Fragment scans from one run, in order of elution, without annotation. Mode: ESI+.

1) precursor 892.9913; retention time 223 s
* 156.011 294
* 158.010 185
* 209.903 215
* 250.906 170
* 265.059 224
* 283.982 194
* 285.017 791
* 287.018 448
* 307.002 873
* 308.011 188
* 309.000 436
* 326.021 170
* 328.982 749
* 329.985 364
* 358.991 203
* 360.993 218
* 377.127 185
* 482.973 179
* 483.461 182
* 483.981 197
* 484.485 209
* 606.980 412
* 607.982 309
* 608.979 352
* 609.985 197
* 611.003 221
* 613.008 200
* 615.975 260
* 624.993 603
* 625.997 191
* 626.991 1000
* 627.991 239
* 628.981 227
* 643.006 182
* 646.972 542
* 826.530 182

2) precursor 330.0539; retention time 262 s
* 50.903 262
* 84.014 443
* 108.047 751
* 131.008 443
* 147.808 369
* 156.013 389
* 156.081 356
* 156.102 342
* 163.126 295
* 167.024 376
* 170.055 906
* 177.003 248
* 177.048 396
* 183.009 396
* 201.042 456
* 210.968 269
* 214.089 356
* 215.021 242
* 229.105 195
* 230.042 262
* 231.994 429
* 235.123 208
* 239.028 289
* 240.001 289
* 244.027 195
* 274.038 221
* 292.042 295
* 305.021 335
* 305.115 295
* 307.007 269
* 311.080 1000
* 313.080 275
* 313.728 154

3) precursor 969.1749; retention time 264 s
* 281.706 118
* 312.081 222
* 313.084 111
* 331.975 90
* 332.123 155
* 333.062 588
* 335.810 93
* 342.882 109
* 355.046 1000
* 356.070 125
* 357.050 93
* 373.056 236
* 455.264 90
* 495.960 137
* 550.974 100
* 553.081 141
* 566.026 100
* 576.574 97
* 596.098 116
* 619.484 116
* 643.945 102
* 656.577 102
* 657.031 160
* 659.100 850
* 659.205 146
* 660.110 261
* 661.032 107
* 661.105 236
* 680.114 125
* 688.091 109
* 698.075 95
* 723.140 104
* 782.098 125
* 788.030 123
* 815.061 118
* 863.466 102

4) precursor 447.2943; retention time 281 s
* 131.001 65
* 150.013 100
* 155.090 42
* 169.021 75
* 171.006 100
* 174.098 57
* 176.068 85
* 221.952 57
* 224.992 89
* 228.969 53
* 229.999 57
* 233.094 99
* 245.025 50
* 247.030 94
* 256.931 95
* 276.135 68
* 279.817 42
* 282.958 112
* 291.685 57
* 294.906 53
* 296.927 53
* 298.907 60
* 300.993 82
* 336.029 85
* 346.069 52
* 347.183 70
* 352.112 57
* 380.854 114
* 429.090 70
* 445.032 92
* 445.267 70
* 447.291 1000

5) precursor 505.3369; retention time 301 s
* 139.041 90
* 140.069 72
* 149.009 61
* 149.031 101
* 158.053 120
* 173.891 95
* 187.120 71
* 209.043 117
* 227.219 62
* 230.995 82
* 244.969 59
* 273.167 62
* 278.191 61
* 279.199 81
* 288.030 61
* 294.152 62
* 299.014 81
* 301.090 75
* 309.765 104
* 310.924 77
* 321.208 98
* 327.232 71
* 333.185 81
* 336.966 61
* 337.083 66
* 342.959 61
* 350.946 68
* 369.993 107
* 378.152 84
* 378.271 74
* 413.262 133
* 416.278 65
* 430.093 65
* 447.367 64
* 459.056 61
* 505.334 1000

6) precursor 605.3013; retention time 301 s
* 191.086 104
* 231.095 74
* 233.137 315
* 235.141 84
* 247.027 126
* 260.892 84
* 265.960 129
* 265.983 102
* 278.190 1000
* 278.247 129
* 279.033 72
* 279.195 307
* 280.193 133
* 280.716 60
* 280.892 48
* 280.999 88
* 295.050 129
* 327.974 52
* 339.687 102
* 361.996 104
* 374.996 126
* 394.862 78
* 418.512 86
* 418.943 153
* 429.009 74
* 429.046 94
* 438.269 60
* 448.187 90
* 456.903 118
* 459.917 96
* 467.047 102
* 480.006 62
* 484.153 56
* 490.846 52
* 496.097 66
* 528.265 72

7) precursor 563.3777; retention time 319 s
* 99.045 109
* 131.003 73
* 135.005 117
* 149.013 92
* 151.059 81
* 157.020 113
* 164.987 71
* 183.152 90
* 190.952 100
* 207.102 130
* 284.965 94
* 299.179 79
* 299.977 77
* 304.973 86
* 317.018 88
* 330.058 88
* 335.920 127
* 337.196 79
* 337.974 86
* 339.134 71
* 341.165 111
* 345.042 88
* 349.023 111
* 373.934 106
* 390.093 102
* 395.067 96
* 399.032 81
* 407.981 106
* 423.047 92
* 424.942 104
* 453.104 106
* 459.968 83
* 473.984 109
* 498.025 102
* 561.862 79
* 563.380 1000

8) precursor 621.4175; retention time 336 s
* 151.008 77
* 171.115 74
* 177.016 87
* 196.170 84
* 226.154 71
* 228.245 66
* 277.090 71
* 305.205 46
* 322.104 83
* 323.095 43
* 341.267 38
* 348.819 65
* 352.989 41
* 376.927 53
* 380.959 53
* 384.989 62
* 395.209 64
* 401.908 74
* 413.946 65
* 414.261 65
* 419.896 65
* 424.733 49
* 435.708 83
* 454.963 86
* 470.101 77
* 476.315 90
* 478.874 93
* 479.048 58
* 490.996 87
* 492.847 50
* 494.893 50
* 526.557 90
* 528.004 72
* 550.074 55
* 606.720 80
* 621.416 1000

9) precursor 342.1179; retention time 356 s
* 58.062 47
* 131.001 45
* 155.001 44
* 160.114 79
* 205.999 48
* 212.108 63
* 242.111 45
* 246.046 50
* 246.898 45
* 258.081 76
* 261.048 47
* 267.837 45
* 268.097 1000
* 269.101 118
* 276.092 89
* 286.112 76
* 292.099 45
* 294.216 59
* 305.082 142
* 314.085 238
* 315.109 58
* 316.080 88
* 319.096 78
* 319.240 47
* 320.105 59
* 326.962 47
* 328.101 224
* 333.112 183
* 333.181 50
* 334.096 135
* 335.096 51
* 335.122 67
* 339.129 63
* 340.135 57
* 342.117 344

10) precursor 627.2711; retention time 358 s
* 212.107 109
* 241.113 90
* 267.944 93
* 268.096 998
* 269.100 264
* 296.335 114
* 313.130 463
* 313.185 176
* 314.138 1000
* 315.145 164
* 316.282 119
* 320.147 138
* 326.969 86
* 335.125 88
* 336.122 102
* 338.668 88
* 342.120 169
* 342.741 97
* 388.124 86
* 388.947 83
* 395.126 93
* 399.866 90
* 403.149 83
* 414.091 143
* 424.089 197
* 456.180 88
* 463.564 159
* 473.024 90
* 499.138 102
* 521.002 119
* 525.062 86
* 525.230 126
* 551.006 116
* 591.263 166
* 611.031 102
* 612.797 93

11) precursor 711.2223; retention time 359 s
* 268.099 39
* 314.138 66
* 336.121 72
* 337.120 59
* 338.133 34
* 346.100 30
* 370.058 39
* 398.091 779
* 399.093 258
* 415.208 34
* 416.101 1000
* 417.103 220
* 418.102 63
* 419.103 39
* 711.222 67

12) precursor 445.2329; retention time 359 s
* 99.079 112
* 130.160 158
* 131.160 119
* 149.016 123
* 187.095 146
* 208.994 110
* 240.068 162
* 251.262 119
* 266.208 148
* 268.097 1000
* 269.097 235
* 276.093 231
* 286.107 292
* 294.104 128
* 302.077 116
* 315.140 139
* 316.055 114
* 316.095 116
* 317.093 135
* 328.099 148
* 335.930 119
* 336.122 251
* 337.125 215
* 337.170 123
* 340.144 132
* 370.046 126
* 378.074 116
* 389.088 114
* 398.089 274
* 399.103 210
* 404.039 110
* 406.072 256
* 407.086 119
* 416.102 176
* 417.104 171
* 424.167 128

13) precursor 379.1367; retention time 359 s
* 115.046 40
* 212.106 49
* 225.980 42
* 258.082 59
* 262.109 41
* 268.096 638
* 269.102 152
* 280.062 44
* 286.105 82
* 294.101 60
* 301.097 53
* 305.082 96
* 305.160 68
* 314.085 269
* 315.092 68
* 315.278 43
* 316.084 110
* 319.097 267
* 319.172 46
* 319.692 44
* 320.101 41
* 328.103 479
* 329.109 45
* 331.667 51
* 333.112 431
* 333.241 40
* 333.708 43
* 333.787 42
* 334.112 76
* 336.122 1000
* 337.086 40
* 337.125 263
* 338.130 86
* 342.117 958
* 343.119 116
* 370.102 44

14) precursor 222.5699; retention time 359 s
* 82.981 212
* 85.001 212
* 86.977 168
* 91.052 216
* 98.976 82
* 109.103 240
* 112.989 151
* 113.970 247
* 130.022 247
* 131.000 202
* 131.974 144
* 134.994 233
* 135.040 449
* 149.013 192
* 154.942 243
* 160.111 130
* 176.033 151
* 177.959 178
* 184.111 675
* 185.023 140
* 185.113 158
* 194.093 192
* 196.117 192
* 206.809 171
* 207.027 195
* 212.107 1000
* 212.141 411
* 213.112 120
* 214.115 89
* 216.861 147

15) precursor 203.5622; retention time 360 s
* 62.996 433
* 122.911 325
* 142.933 425
* 159.069 342
* 167.075 375
* 171.079 292
* 172.076 608
* 183.106 567
* 184.083 525
* 184.110 1000
* 189.110 283
* 189.928 633
* 196.106 408

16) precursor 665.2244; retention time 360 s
* 149.011 70
* 175.034 58
* 176.076 80
* 216.908 69
* 230.077 57
* 246.068 62
* 268.094 53
* 304.202 50
* 308.090 67
* 313.290 48
* 324.855 69
* 330.914 52
* 333.123 76
* 336.123 229
* 336.171 70
* 337.123 53
* 352.096 1000
* 353.104 138
* 354.099 139
* 355.099 63
* 355.233 71
* 390.108 46
* 428.020 55
* 429.041 59
* 431.915 73
* 437.444 92
* 444.998 51
* 448.018 53
* 463.208 51
* 465.067 63
* 477.913 48
* 487.855 51
* 511.952 63
* 552.986 49
* 571.035 56
* 608.322 52

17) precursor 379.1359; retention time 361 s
* 167.999 50
* 219.095 54
* 231.026 53
* 240.016 51
* 258.080 51
* 267.850 54
* 268.097 314
* 269.103 130
* 285.788 67
* 286.114 57
* 286.847 53
* 292.108 54
* 298.076 52
* 305.072 97
* 307.952 62
* 314.085 243
* 315.091 51
* 316.081 101
* 319.094 149
* 320.101 85
* 328.103 691
* 328.659 56
* 333.111 479
* 333.240 65
* 336.121 1000
* 337.123 170
* 338.128 80
* 342.117 691
* 343.066 65
* 343.122 111
* 343.187 54
* 344.117 53
* 351.117 52
* 354.115 60
* 359.164 51
* 370.093 67

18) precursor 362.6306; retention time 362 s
* 131.007 77
* 202.998 96
* 223.073 87
* 233.109 73
* 241.114 76
* 242.125 125
* 250.095 74
* 258.078 106
* 268.097 623
* 269.102 209
* 276.091 193
* 277.088 81
* 286.114 86
* 292.104 143
* 294.097 121
* 294.129 92
* 301.093 87
* 305.079 83
* 314.087 489
* 314.129 79
* 315.106 126
* 316.091 124
* 317.088 104
* 319.098 185
* 319.653 75
* 323.095 79
* 323.879 86
* 328.102 438
* 330.101 85
* 333.111 546
* 333.148 125
* 338.984 75
* 342.119 1000
* 343.071 83
* 343.125 113
* 360.076 99

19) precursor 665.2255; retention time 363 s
* 86.097 112
* 162.050 102
* 195.856 127
* 335.855 81
* 336.029 129
* 336.121 220
* 337.123 77
* 338.123 133
* 340.032 81
* 343.976 104
* 349.035 71
* 352.095 1000
* 353.097 164
* 353.932 87
* 354.094 118
* 358.088 64
* 370.896 79
* 376.094 85
* 390.089 69
* 399.867 91
* 402.842 65
* 406.053 100
* 421.030 73
* 430.035 75
* 432.218 114
* 468.096 67
* 481.930 75
* 488.023 112
* 495.261 85
* 504.126 92
* 513.881 83
* 523.492 73
* 533.193 58
* 607.382 123
* 609.290 77
* 663.247 77

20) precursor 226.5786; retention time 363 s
* 44.977 170
* 84.998 274
* 97.994 296
* 98.976 217
* 103.005 196
* 113.968 261
* 116.003 161
* 131.005 213
* 131.090 235
* 132.161 204
* 136.932 217
* 150.971 187
* 159.895 257
* 160.013 161
* 162.074 235
* 167.078 291
* 171.017 204
* 172.113 161
* 181.097 204
* 184.112 1000
* 185.113 178
* 190.044 330
* 197.087 226
* 212.107 917
* 213.106 191
* 213.116 117
* 214.115 230

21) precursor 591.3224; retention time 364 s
* 91.056 146
* 105.071 144
* 117.073 139
* 222.939 101
* 224.816 119
* 232.948 110
* 233.140 238
* 255.099 97
* 268.101 200
* 276.178 119
* 278.188 1000
* 279.196 148
* 285.062 148
* 324.125 108
* 324.795 130
* 327.973 142
* 335.035 121
* 336.125 380
* 337.122 128
* 341.870 162
* 351.195 94
* 370.069 119
* 390.132 103
* 391.102 151
* 399.990 130
* 406.072 121
* 419.082 108
* 422.908 106
* 428.930 119
* 429.227 92
* 433.893 99
* 438.985 103
* 444.387 94
* 548.131 112
* 581.022 106
* 582.931 133

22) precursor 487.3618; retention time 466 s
* 98.059 108
* 107.962 103
* 140.960 92
* 160.033 78
* 160.991 70
* 175.036 81
* 176.060 117
* 183.114 103
* 191.177 65
* 193.900 56
* 238.740 85
* 291.136 72
* 304.251 76
* 367.078 52
* 377.920 58
* 427.655 51
* 443.311 99
* 467.275 79
* 481.689 43
* 485.313 105
* 487.362 1000

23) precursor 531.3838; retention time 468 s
* 96.094 115
* 115.035 96
* 128.952 66
* 166.100 81
* 176.067 117
* 198.858 81
* 210.965 70
* 264.963 74
* 267.164 74
* 307.896 87
* 320.179 121
* 321.144 66
* 322.246 98
* 332.018 89
* 352.075 79
* 379.219 104
* 417.342 94
* 434.796 79
* 443.072 94
* 462.982 104
* 473.076 83
* 475.795 64
* 481.239 72
* 495.300 85
* 513.024 64
* 529.138 70
* 531.385 1000

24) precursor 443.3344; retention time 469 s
* 154.939 105
* 159.122 128
* 175.036 74
* 187.005 105
* 234.008 116
* 278.329 48
* 314.834 90
* 316.706 59
* 338.811 82
* 389.253 78
* 441.312 90
* 443.336 1000

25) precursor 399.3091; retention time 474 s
* 51.905 144
* 132.040 86
* 140.995 95
* 169.817 95
* 174.037 124
* 174.949 104
* 231.969 92
* 238.049 133
* 238.119 108
* 250.976 119
* 280.050 106
* 283.262 92
* 338.295 99
* 344.222 106
* 345.315 70
* 386.336 113
* 394.186 68
* 396.467 92
* 399.308 1000

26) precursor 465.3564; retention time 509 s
* 52.083 65
* 123.939 52
* 167.052 85
* 174.061 49
* 177.069 76
* 182.934 78
* 195.117 56
* 214.899 39
* 221.127 46
* 240.235 82
* 260.125 57
* 260.789 82
* 262.857 54
* 300.229 62
* 314.027 70
* 349.105 80
* 353.228 48
* 355.249 57
* 373.862 56
* 445.234 77
* 460.160 40
* 461.077 37
* 465.357 1000

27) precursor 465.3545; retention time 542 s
* 87.044 73
* 114.914 87
* 147.880 50
* 189.162 71
* 199.071 76
* 239.145 85
* 240.250 104
* 252.061 97
* 264.956 61
* 273.022 94
* 278.764 75
* 325.229 73
* 353.158 56
* 353.225 71
* 354.225 102
* 378.813 71
* 414.063 73
* 423.758 64
* 435.858 69
* 448.242 76
* 449.307 52
* 460.232 43
* 462.431 82
* 463.226 92
* 465.354 1000

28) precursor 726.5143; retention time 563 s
* 685.438 1000
* 685.526 47
* 686.441 503
* 687.446 149

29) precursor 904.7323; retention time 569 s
* 87.044 102
* 107.966 81
* 146.913 98
* 176.063 68
* 241.174 93
* 242.186 86
* 242.284 1000
* 243.118 88
* 243.171 91
* 243.283 116
* 245.259 98
* 284.814 73
* 307.206 83
* 313.274 68
* 324.097 99
* 325.276 83
* 326.273 112
* 338.984 124
* 344.791 88
* 372.835 78
* 471.443 79
* 476.785 81
* 530.864 73
* 551.371 139
* 569.029 76
* 570.638 69
* 607.394 107
* 607.446 68
* 663.451 258
* 685.439 112
* 685.564 74
* 685.819 69
* 734.593 71
* 760.595 98
* 763.498 101
* 840.397 78

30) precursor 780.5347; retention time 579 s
* 87.053 136
* 105.070 221
* 117.093 121
* 118.088 262
* 215.146 132
* 242.285 119
* 261.165 128
* 371.172 123
* 377.233 107
* 378.226 105
* 383.346 103
* 399.208 163
* 409.280 107
* 427.306 101
* 429.079 114
* 439.210 101
* 458.256 116
* 495.266 354
* 498.301 112
* 510.341 150
* 517.538 121
* 551.331 335
* 552.327 255
* 553.334 107
* 561.317 101
* 567.371 105
* 568.911 136
* 591.371 128
* 607.388 718
* 607.471 161
* 608.393 369
* 609.419 114
* 615.390 101
* 663.457 700
* 664.458 1000
* 724.505 123

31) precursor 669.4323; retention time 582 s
* 70.022 86
* 87.045 198
* 88.052 76
* 99.083 95
* 108.088 87
* 145.097 57
* 177.091 59
* 188.021 70
* 200.117 73
* 203.124 112
* 203.151 66
* 204.131 82
* 217.972 58
* 227.181 62
* 244.167 60
* 249.072 60
* 256.155 59
* 258.167 113
* 261.168 78
* 282.280 70
* 302.825 70
* 316.219 75
* 329.264 59
* 411.289 65
* 504.939 75
* 531.221 60
* 553.331 105
* 588.730 73
* 589.410 75
* 591.381 67
* 597.381 62
* 610.393 58
* 647.922 71
* 649.411 62
* 666.143 58
* 669.430 1000

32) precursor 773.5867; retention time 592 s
* 97.067 83
* 110.071 97
* 111.062 81
* 117.092 93
* 131.042 105
* 146.085 84
* 162.908 84
* 195.006 90
* 219.175 260
* 226.866 91
* 233.185 118
* 255.154 97
* 339.328 104
* 434.237 77
* 455.292 81
* 465.373 81
* 481.794 93
* 495.323 77
* 515.270 109
* 531.308 105
* 539.399 83
* 566.102 79
* 589.356 97
* 607.069 90
* 609.319 84
* 627.087 88
* 666.379 90
* 703.064 88
* 739.531 104
* 759.543 91
* 763.481 97
* 770.760 79
* 771.483 142
* 771.527 90
* 772.069 102
* 773.586 1000

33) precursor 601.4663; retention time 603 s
* 128.065 143
* 133.097 174
* 145.905 195
* 163.000 229
* 163.106 184
* 181.949 191
* 201.167 157
* 213.000 150
* 226.962 123
* 234.195 154
* 268.822 136
* 270.787 174
* 282.247 143
* 284.822 174
* 293.186 174
* 331.016 191
* 344.943 266
* 360.296 140
* 371.153 177
* 372.165 157
* 390.019 167
* 395.899 201
* 400.990 126
* 404.225 140
* 421.230 205
* 427.175 184
* 468.204 195
* 519.363 201
* 533.066 218
* 556.303 150
* 557.415 157
* 577.465 157
* 597.829 157
* 598.889 143
* 599.422 270
* 601.471 1000

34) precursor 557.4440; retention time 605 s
* 87.046 72
* 95.089 108
* 145.085 74
* 162.054 93
* 164.926 63
* 184.891 68
* 218.918 80
* 224.072 97
* 226.953 127
* 242.849 72
* 245.184 74
* 259.167 77
* 281.263 66
* 286.800 89
* 311.289 78
* 336.131 85
* 344.754 97
* 352.792 72
* 353.838 72
* 358.148 68
* 416.331 71
* 417.257 61
* 418.472 93
* 425.332 77
* 464.413 61
* 472.765 71
* 484.428 75
* 512.390 72
* 515.319 74
* 515.847 137
* 541.571 85
* 554.371 111
* 554.875 168
* 555.173 63
* 555.234 83
* 557.441 1000

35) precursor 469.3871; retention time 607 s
* 142.959 74
* 148.076 66
* 162.911 115
* 175.038 101
* 176.068 75
* 194.171 111
* 198.970 61
* 210.991 65
* 217.157 72
* 225.112 72
* 230.999 81
* 240.916 65
* 255.059 70
* 260.022 117
* 266.009 56
* 266.976 56
* 269.001 61
* 269.819 97
* 278.844 101
* 284.814 65
* 288.044 81
* 323.822 90
* 326.309 72
* 329.286 65
* 334.268 74
* 336.117 101
* 337.967 77
* 355.077 115
* 366.952 65
* 371.176 74
* 399.204 65
* 401.280 70
* 427.298 101
* 431.326 75
* 466.357 151
* 469.385 1000

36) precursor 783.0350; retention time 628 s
* 87.046 1000
* 117.092 336
* 175.141 238
* 186.126 230
* 200.122 438
* 201.121 277
* 203.129 520
* 205.124 246
* 224.170 289
* 229.141 582
* 230.143 262
* 233.174 379
* 241.160 281
* 255.158 227
* 256.187 297
* 258.163 453
* 261.170 508
* 279.167 234
* 287.181 273
* 287.691 418
* 316.204 250
* 345.238 234
* 399.227 238
* 401.168 328
* 414.095 238
* 449.759 254
* 531.308 242
* 545.761 254
* 621.737 273
* 663.457 711
* 767.468 258
* 772.903 258
* 779.501 332
* 781.509 301
* 781.528 262
* 783.035 434

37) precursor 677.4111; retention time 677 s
* 108.084 194
* 134.019 165
* 157.127 136
* 158.963 146
* 174.046 200
* 176.066 197
* 205.130 159
* 218.920 175
* 221.168 159
* 231.247 171
* 254.995 171
* 268.958 136
* 269.875 159
* 272.156 168
* 277.064 143
* 315.187 143
* 330.156 184
* 337.964 156
* 341.860 213
* 359.036 175
* 402.695 140
* 440.152 140
* 509.008 136
* 533.556 187
* 538.282 165
* 539.057 149
* 566.519 162
* 567.011 159
* 607.377 162
* 613.064 140
* 631.428 152
* 633.431 133
* 641.436 171
* 673.547 171
* 675.511 140
* 677.402 1000

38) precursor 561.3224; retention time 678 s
* 64.045 128
* 72.103 128
* 80.949 157
* 90.976 154
* 123.041 162
* 126.971 125
* 158.963 274
* 162.050 122
* 173.118 136
* 177.114 136
* 193.988 125
* 198.090 165
* 199.127 120
* 218.920 173
* 221.126 141
* 226.874 133
* 226.940 125
* 244.844 146
* 270.972 125
* 273.097 173
* 309.900 128
* 324.862 117
* 339.917 128
* 400.303 152
* 404.003 122
* 475.343 178
* 494.344 141
* 515.326 324
* 519.224 141
* 520.357 117
* 537.335 144
* 558.567 181
* 559.282 125
* 559.386 364
* 559.517 939
* 561.326 1000

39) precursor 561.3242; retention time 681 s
* 68.054 89
* 106.964 113
* 107.970 117
* 134.018 89
* 158.965 95
* 165.007 97
* 174.995 99
* 175.032 99
* 176.062 82
* 179.186 97
* 190.904 91
* 200.951 91
* 207.098 150
* 223.984 111
* 226.947 125
* 226.984 97
* 281.298 130
* 282.280 200
* 309.949 99
* 310.302 101
* 356.151 107
* 359.226 82
* 437.381 84
* 460.272 148
* 462.356 93
* 499.234 113
* 515.316 191
* 515.328 150
* 516.423 117
* 516.725 111
* 521.041 97
* 527.755 93
* 552.704 103
* 559.381 615
* 559.514 1000
* 561.325 543

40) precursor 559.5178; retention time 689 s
* 88.114 170
* 132.993 193
* 135.860 189
* 158.965 371
* 162.053 178
* 188.952 185
* 211.046 233
* 215.164 174
* 216.924 523
* 222.978 182
* 226.950 378
* 258.915 174
* 271.828 241
* 284.818 182
* 285.929 178
* 298.241 193
* 308.996 230
* 331.215 189
* 337.858 219
* 352.113 230
* 352.807 185
* 352.899 174
* 358.950 182
* 362.938 178
* 394.207 163
* 402.970 174
* 407.219 208
* 421.789 167
* 422.969 178
* 446.926 230
* 492.893 178
* 503.399 270
* 532.977 167
* 533.129 259
* 553.129 167
* 559.519 1000

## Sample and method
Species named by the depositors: Homo sapiens
Acquired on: maXis
Preparation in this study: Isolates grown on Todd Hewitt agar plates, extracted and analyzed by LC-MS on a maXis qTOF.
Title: CF Strains Todd Hewitt Agar
MassIVE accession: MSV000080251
